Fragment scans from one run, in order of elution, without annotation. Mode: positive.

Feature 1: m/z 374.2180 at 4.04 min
#m/z (Th)	I(rel)
167.0600	17
177.0896	29
185.0703	37
213.0664	24
253.1457	93
254.1509	20
270.2448	80
271.1553	71
330.1258	100
339.1846	19

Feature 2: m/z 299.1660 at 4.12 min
#m/z (Th)	I(rel)
163.0702	25
165.0856	17
177.0904	100
178.0857	18
207.1004	14
209.1169	15
239.1222	15
240.2247	20
282.0529	48
297.0796	24

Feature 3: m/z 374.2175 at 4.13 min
#m/z (Th)	I(rel)
99.0804	20
163.0715	17
177.0892	22
253.1452	90
254.1447	15
270.2426	16
271.1552	100
272.1658	12
339.1765	24
371.2722	8

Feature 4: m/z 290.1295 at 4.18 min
#m/z (Th)	I(rel)
99.0815	19
124.9914	23
143.0030	39
161.0131	50
179.0238	100
185.1183	41
227.2042	22
229.0731	11
247.0886	11
253.1520	16

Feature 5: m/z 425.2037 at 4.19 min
#m/z (Th)	I(rel)
143.0023	21
161.0145	30
179.0246	37
247.1043	34
290.1285	86
297.1036	49
309.1041	21
327.1134	81
395.1382	100
396.1406	23

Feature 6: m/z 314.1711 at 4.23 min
#m/z (Th)	I(rel)
163.0732	50
167.0542	14
177.0906	100
185.0714	36
207.0992	37
209.1132	48
213.0590	12
239.1214	38
248.1190	16
266.1300	46

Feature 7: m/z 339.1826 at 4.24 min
#m/z (Th)	I(rel)
91.0542	21
109.0656	11
151.0743	10
163.0729	19
177.0874	100
178.0926	12
207.0984	22
208.1110	14
209.1144	13
253.1398	19

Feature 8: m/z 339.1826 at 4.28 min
#m/z (Th)	I(rel)
105.0750	9
163.0796	11
177.0884	100
178.0911	13
207.1028	17
223.1499	8
253.1422	17
283.1509	9
317.1783	9
337.1913	9

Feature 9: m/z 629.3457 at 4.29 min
#m/z (Th)	I(rel)
163.0782	12
177.0894	100
178.0921	16
207.0982	81
208.0941	12
239.1294	9
253.1393	15
271.1551	16
283.1517	35
379.1724	13

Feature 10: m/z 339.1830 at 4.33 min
#m/z (Th)	I(rel)
148.0581	5
163.0787	7
177.0877	100
178.0909	12
193.1194	6
207.0984	24
208.1077	5
253.1381	12
283.1582	9
299.1675	6

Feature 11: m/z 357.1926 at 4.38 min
#m/z (Th)	I(rel)
87.0442	7
99.0809	30
177.0899	48
178.0921	17
207.1031	13
253.1455	100
254.1492	14
271.1562	72
272.1649	18
339.1776	6

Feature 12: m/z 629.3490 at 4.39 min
#m/z (Th)	I(rel)
163.0739	9
177.0893	100
178.0883	8
207.1020	67
239.1234	7
253.1404	19
271.1529	19
283.1541	42
284.1595	9
379.1805	13

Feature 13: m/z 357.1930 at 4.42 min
#m/z (Th)	I(rel)
99.0798	29
177.0891	75
178.0912	20
207.0988	20
253.1432	83
254.1496	21
271.1568	100
272.1609	18
283.1505	11
339.1826	8

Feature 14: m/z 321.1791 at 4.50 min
#m/z (Th)	I(rel)
95.0794	6
125.0851	5
163.0829	6
177.0882	100
178.0888	16
207.1066	26
223.1283	13
253.1379	9
254.1434	8
283.1535	7

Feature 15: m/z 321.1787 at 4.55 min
#m/z (Th)	I(rel)
149.1130	3
177.0898	100
178.0887	10
207.0974	23
223.1305	10
245.0651	4
253.1405	10
254.1444	7
272.0884	3
283.1533	13

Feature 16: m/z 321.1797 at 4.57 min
#m/z (Th)	I(rel)
107.0799	8
177.0901	100
178.0906	14
207.1007	17
223.1339	4
237.1090	4
253.1483	14
254.1430	4
290.0934	4
302.2155	4

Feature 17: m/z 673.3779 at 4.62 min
#m/z (Th)	I(rel)
177.0904	100
178.0936	15
207.1020	61
208.1018	12
253.1432	18
271.1505	4
283.1528	43
284.1571	7
329.1934	5
379.1708	5

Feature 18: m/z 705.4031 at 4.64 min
#m/z (Th)	I(rel)
177.0899	100
178.0916	12
207.1013	67
208.1054	8
253.1431	14
283.1532	58
284.1569	7
329.1960	6
379.1750	7
413.1478	6

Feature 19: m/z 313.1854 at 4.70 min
#m/z (Th)	I(rel)
91.0532	100
95.0791	10
105.0703	36
107.0523	31
141.0075	8
149.0581	12
159.0174	7
171.0161	10
177.0871	29
185.0225	9

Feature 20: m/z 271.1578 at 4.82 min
#m/z (Th)	I(rel)
87.0429	35
91.0499	6
97.0631	8
98.0644	6
99.0795	100
100.0800	10
105.0712	8
109.0693	9
121.0971	6
185.1288	7

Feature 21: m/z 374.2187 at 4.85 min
#m/z (Th)	I(rel)
99.0821	11
159.1143	5
253.1443	63
254.1475	15
268.2768	9
271.1546	100
272.1571	14
273.1641	6
339.1856	16
340.1911	5

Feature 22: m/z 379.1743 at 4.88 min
#m/z (Th)	I(rel)
131.0808	15
163.0829	10
177.0863	15
207.0987	12
253.1459	9
253.2440	9
293.1357	14
357.1990	9
377.2119	12
379.1750	100

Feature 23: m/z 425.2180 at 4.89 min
#m/z (Th)	I(rel)
99.0814	8
109.0659	21
127.0778	18
185.1175	25
186.1206	5
253.1458	100
254.1508	19
280.1425	6
321.1735	5
339.1815	10

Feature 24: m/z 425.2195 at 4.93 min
#m/z (Th)	I(rel)
99.0794	8
109.0660	20
127.0767	17
177.0938	4
185.1200	29
186.1220	7
253.1467	100
254.1517	15
339.1790	7
340.1829	3

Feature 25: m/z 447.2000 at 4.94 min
#m/z (Th)	I(rel)
177.0869	5
253.1457	18
254.1445	5
293.1397	6
361.1687	6
401.1669	4
419.1761	9
437.1898	9
445.2995	6
447.1982	100

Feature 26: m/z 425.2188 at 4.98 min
#m/z (Th)	I(rel)
99.0810	8
109.0651	24
127.0752	20
177.0870	4
185.1179	31
186.1206	7
253.1454	100
254.1489	21
321.1780	5
339.1803	9

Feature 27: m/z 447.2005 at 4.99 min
#m/z (Th)	I(rel)
253.1427	13
254.1465	8
293.1378	6
339.1780	5
361.1611	5
401.1667	8
419.1834	13
437.1871	9
445.3068	6
447.2003	100

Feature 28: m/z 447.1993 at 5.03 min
#m/z (Th)	I(rel)
133.0998	6
253.1477	13
254.1549	5
293.1393	6
361.1611	10
383.1512	7
419.1787	13
437.1890	13
445.3214	6
447.2007	100

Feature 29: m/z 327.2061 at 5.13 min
#m/z (Th)	I(rel)
91.0534	100
103.0492	15
104.0660	19
105.0694	25
107.0503	27
153.0567	37
171.0107	18
209.1199	72
210.1292	21
237.1215	18

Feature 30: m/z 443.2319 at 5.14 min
#m/z (Th)	I(rel)
109.0638	16
127.0774	8
177.0868	5
185.1195	12
253.1464	100
254.1518	10
255.1557	5
293.1588	5
339.1877	12
419.1823	7

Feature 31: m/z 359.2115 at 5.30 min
#m/z (Th)	I(rel)
163.0874	3
177.0883	16
193.1100	3
207.1015	3
226.2243	9
253.1464	4
271.1454	3
293.2086	3
321.2464	3
357.2611	100

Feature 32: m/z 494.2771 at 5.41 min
#m/z (Th)	I(rel)
177.0896	77
178.0926	29
207.0986	100
239.1268	25
253.1390	45
283.1531	54
401.1669	12
419.1815	13
491.2677	19
492.2657	18

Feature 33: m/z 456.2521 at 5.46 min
#m/z (Th)	I(rel)
121.0706	4
207.0969	10
254.1371	4
282.2719	5
300.2957	8
308.2926	5
352.3228	100
353.3260	22
423.3250	5
453.3024	4

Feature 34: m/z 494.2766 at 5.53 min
#m/z (Th)	I(rel)
93.0675	37
121.0648	48
133.0845	51
177.0885	89
207.0985	56
253.1358	46
283.1549	55
407.2044	26
491.2641	100
492.2661	37

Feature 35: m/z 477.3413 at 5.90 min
#m/z (Th)	I(rel)
285.1829	10
301.2885	12
401.3427	15
425.3447	34
443.3549	100
444.3626	14
473.3533	16
474.3523	54
475.3153	61
475.8119	34

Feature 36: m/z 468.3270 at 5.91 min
#m/z (Th)	I(rel)
133.0851	24
177.0995	13
283.1746	14
333.1981	13
377.2220	21
437.2403	10
464.3106	10
465.2940	100
465.7982	52
466.2880	23

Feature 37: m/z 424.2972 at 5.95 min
#m/z (Th)	I(rel)
177.0937	11
207.0844	11
324.3271	66
333.1910	9
399.2472	8
413.7282	8
414.2148	7
421.2684	100
421.7680	42
422.2718	13

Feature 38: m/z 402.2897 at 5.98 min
#m/z (Th)	I(rel)
251.0884	3
274.1812	2
277.1019	3
399.3076	100
399.7596	12
400.3106	46

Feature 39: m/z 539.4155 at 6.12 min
#m/z (Th)	I(rel)
133.0895	17
163.0715	11
177.0923	10
207.0966	9
281.2940	13
282.2824	100
283.2809	17
299.3073	21
333.1955	11
536.3505	9

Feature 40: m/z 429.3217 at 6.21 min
#m/z (Th)	I(rel)
95.0815	2
131.0791	3
133.0849	2
177.0949	5
207.0952	3
239.1226	2
393.3534	2
406.2764	2
427.3105	2
429.3199	100

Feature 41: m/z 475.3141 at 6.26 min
#m/z (Th)	I(rel)
133.0869	10
191.1809	21
249.1830	13
289.1604	18
331.1801	8
333.1923	21
377.2108	20
472.2978	100
472.8008	45
473.3310	69

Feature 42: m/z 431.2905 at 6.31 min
#m/z (Th)	I(rel)
213.1671	8
255.1946	8
311.2896	10
395.3770	16
406.2583	10
413.3719	47
414.3742	8
428.2694	100
428.7732	45
429.3109	47

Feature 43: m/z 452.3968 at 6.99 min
#m/z (Th)	I(rel)
107.0832	84
133.0921	100
159.1179	48
161.1349	48
209.1434	50
213.1610	67
287.2100	57
367.3360	66
385.3390	64
413.3289	71

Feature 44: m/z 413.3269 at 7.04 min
#m/z (Th)	I(rel)
109.0716	11
159.1170	7
273.2185	7
331.1632	5
333.1902	6
371.2254	5
393.2115	6
393.3535	8
411.3553	7
413.3280	100

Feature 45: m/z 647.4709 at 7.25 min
#m/z (Th)	I(rel)
211.0954	9
270.2498	4
295.1187	10
335.2639	8
612.4127	4
627.4336	11
629.4490	4
644.4093	7
645.4279	12
647.4697	100

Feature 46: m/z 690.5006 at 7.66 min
#m/z (Th)	I(rel)
237.2240	7
280.2628	13
282.2740	5
311.2602	5
313.2737	5
549.4843	100
550.4897	45
551.4973	8
687.4968	9
688.4968	6

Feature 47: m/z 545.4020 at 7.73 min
#m/z (Th)	I(rel)
177.0901	100
178.0910	7
193.1213	3
207.1010	30
253.1423	14
254.1458	2
283.1544	9
329.1944	12
437.3210	3
543.4112	3

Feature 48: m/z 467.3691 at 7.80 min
#m/z (Th)	I(rel)
97.1011	11
145.0991	12
270.2328	12
382.3533	23
383.3413	16
400.3651	13
410.3494	19
428.3660	19
465.3390	25
467.3694	100

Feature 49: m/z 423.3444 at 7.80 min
#m/z (Th)	I(rel)
95.0775	6
109.0942	4
121.0999	4
135.1230	5
147.1245	4
177.0905	15
207.1008	4
381.3452	6
421.3053	4
423.3428	100

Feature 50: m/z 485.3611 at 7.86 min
#m/z (Th)	I(rel)
170.0034	14
175.1441	14
227.1848	20
232.1525	12
266.2127	13
381.7823	14
443.3461	25
445.3180	15
482.5257	12
483.3595	100

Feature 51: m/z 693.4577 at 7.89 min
#m/z (Th)	I(rel)
280.2690	10
311.2590	6
313.2773	6
437.2140	16
505.3504	29
506.3532	14
549.4895	55
550.4915	45
691.5015	8
693.4592	100

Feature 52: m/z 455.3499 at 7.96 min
#m/z (Th)	I(rel)
147.0948	5
237.1068	3
264.2785	3
282.2768	15
300.3004	8
301.2969	4
413.2744	11
452.5206	4
453.3464	27
455.3546	100

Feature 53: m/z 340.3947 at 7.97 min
#m/z (Th)	I(rel)
340.3986	100

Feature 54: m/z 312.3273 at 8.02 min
#m/z (Th)	I(rel)
95.0847	4
109.0730	4
177.0825	6
268.3078	6
309.1554	6
312.3307	100

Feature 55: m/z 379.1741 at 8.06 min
#m/z (Th)	I(rel)
109.1051	9
147.0940	27
177.0964	22
253.1284	11
293.1580	13
323.3004	13
377.1783	13
379.1701	100

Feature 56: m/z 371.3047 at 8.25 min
#m/z (Th)	I(rel)
110.0573	10
117.0839	7
147.0921	100
148.0924	14
324.3180	10
368.4225	72
369.1690	6
369.2855	31
369.4230	29

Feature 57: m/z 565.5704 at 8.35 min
#m/z (Th)	I(rel)
281.2996	15
282.2850	100
283.2878	18
299.3097	14
300.3111	3
309.3312	14
310.3157	100
311.3184	21
327.3407	14
328.3448	3

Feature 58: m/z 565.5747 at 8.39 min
#m/z (Th)	I(rel)
281.3010	14
282.2863	97
283.2878	17
299.3112	14
300.3147	3
309.3317	14
310.3178	100
311.3200	19
327.3419	16
328.3459	4

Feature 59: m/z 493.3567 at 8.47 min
#m/z (Th)	I(rel)
270.3213	100
298.2765	62
365.1961	79
451.3581	85
453.3710	50
478.4359	44
490.3616	81
490.5434	53
491.3215	93

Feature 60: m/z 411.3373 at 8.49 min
#m/z (Th)	I(rel)
147.0939	100
148.0931	18
223.0957	4
295.1399	5
337.1721	5
349.1432	4
351.1941	6
364.2693	3
381.1834	10
383.2018	5

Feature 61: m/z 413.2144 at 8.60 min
#m/z (Th)	I(rel)
143.0753	5
160.0733	5
239.1210	4
337.1627	11
351.1743	6
369.1717	5
381.2058	5
411.3048	6
413.2134	100

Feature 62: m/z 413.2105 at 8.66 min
#m/z (Th)	I(rel)
275.0966	8
349.1384	5
369.1714	4
381.1801	13
411.3357	5
413.2088	100

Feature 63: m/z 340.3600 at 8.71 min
#m/z (Th)	I(rel)
102.0962	95
270.3343	100
298.1481	61

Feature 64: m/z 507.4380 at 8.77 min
#m/z (Th)	I(rel)
198.0664	2
205.1156	2
254.2550	2
269.1825	1
280.2699	2
284.2879	1
383.2785	2
504.4335	2
505.3351	3
507.4377	100

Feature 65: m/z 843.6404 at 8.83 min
#m/z (Th)	I(rel)
165.0845	9
283.2558	8
414.3571	9
577.4153	8
798.8987	9
839.6459	38
840.6362	36
841.1447	12
841.6422	56
843.6339	100

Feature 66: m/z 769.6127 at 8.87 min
#m/z (Th)	I(rel)
177.0859	4
207.0998	2
283.2700	3
284.2574	3
727.4821	2
765.5613	3
765.8364	2
766.5697	4
767.6008	4
769.6130	100

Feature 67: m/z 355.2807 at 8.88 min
#m/z (Th)	I(rel)
177.0875	18
213.1538	5
293.1346	14
311.1551	5
353.2099	8
355.2813	100

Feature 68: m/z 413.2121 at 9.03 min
#m/z (Th)	I(rel)
147.0916	14
351.1859	6
354.1322	5
354.3802	6
360.1788	6
381.1851	10
382.1880	8
410.4319	14
411.4467	12
413.2138	100

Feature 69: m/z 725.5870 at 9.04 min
#m/z (Th)	I(rel)
283.2682	2
284.2694	2
300.2907	1
685.4410	3
686.4443	2
721.8155	1
722.1678	3
722.4954	3
723.5908	3
725.5894	100

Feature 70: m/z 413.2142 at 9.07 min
#m/z (Th)	I(rel)
177.0905	6
340.1535	4
341.1696	6
349.1465	4
351.2066	5
381.1786	10
410.4308	25
411.2943	3
411.4404	6
413.2135	100

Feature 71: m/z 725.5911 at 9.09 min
#m/z (Th)	I(rel)
262.2563	3
283.2635	2
284.2670	2
685.4363	3
686.4308	2
721.4971	2
721.8328	2
722.1613	2
723.6134	3
725.5923	100

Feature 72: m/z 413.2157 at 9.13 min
#m/z (Th)	I(rel)
147.1031	6
177.0914	13
337.1769	8
369.1931	8
381.1879	27
383.2114	10
396.4317	9
410.4323	13
411.3710	8
413.2186	100

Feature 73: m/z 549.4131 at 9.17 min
#m/z (Th)	I(rel)
264.2657	10
355.2860	57
356.2996	10
377.2700	38
383.3193	50
384.3090	14
406.2896	10
546.4395	18
547.4854	13
549.4211	100

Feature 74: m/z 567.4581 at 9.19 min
#m/z (Th)	I(rel)
255.2316	9
280.2598	10
282.2789	24
284.3018	10
302.2956	10
310.3178	14
564.4648	9
564.5955	12
565.4577	13
567.4642	100

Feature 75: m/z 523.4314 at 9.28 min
#m/z (Th)	I(rel)
270.2762	14
280.2669	28
281.2676	7
282.2848	16
298.2741	30
299.2753	7
300.2915	19
310.2722	6
521.4587	13
523.4313	100

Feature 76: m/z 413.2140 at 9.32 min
#m/z (Th)	I(rel)
93.0667	3
95.0902	3
107.0499	6
109.1024	3
149.1322	3
157.1034	3
275.2829	2
381.1933	3
411.3645	100
413.2156	27

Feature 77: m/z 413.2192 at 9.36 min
#m/z (Th)	I(rel)
107.0839	3
161.0995	3
275.2921	3
337.1569	4
369.1869	6
381.1927	7
382.1938	4
393.3695	4
411.3713	100
413.2185	72

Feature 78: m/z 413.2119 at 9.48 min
#m/z (Th)	I(rel)
177.0774	4
275.1494	3
305.1167	4
351.1924	4
368.3805	4
381.1796	8
382.1719	6
411.2094	4
411.3268	9
413.2101	100

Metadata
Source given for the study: Actinomyces
Instrument: micrOTOF-Q II
Study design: Marine actinomycete strains were grown alone and in co-culture, with lomovitacin-C and lymphostin standards and media controls, to study antibiotic production by microbial interactions. Runs were acquired on a micrOTOF-Q II.
Treatment: monoculture
Title: Marine Actinos including LomC and Lym standards
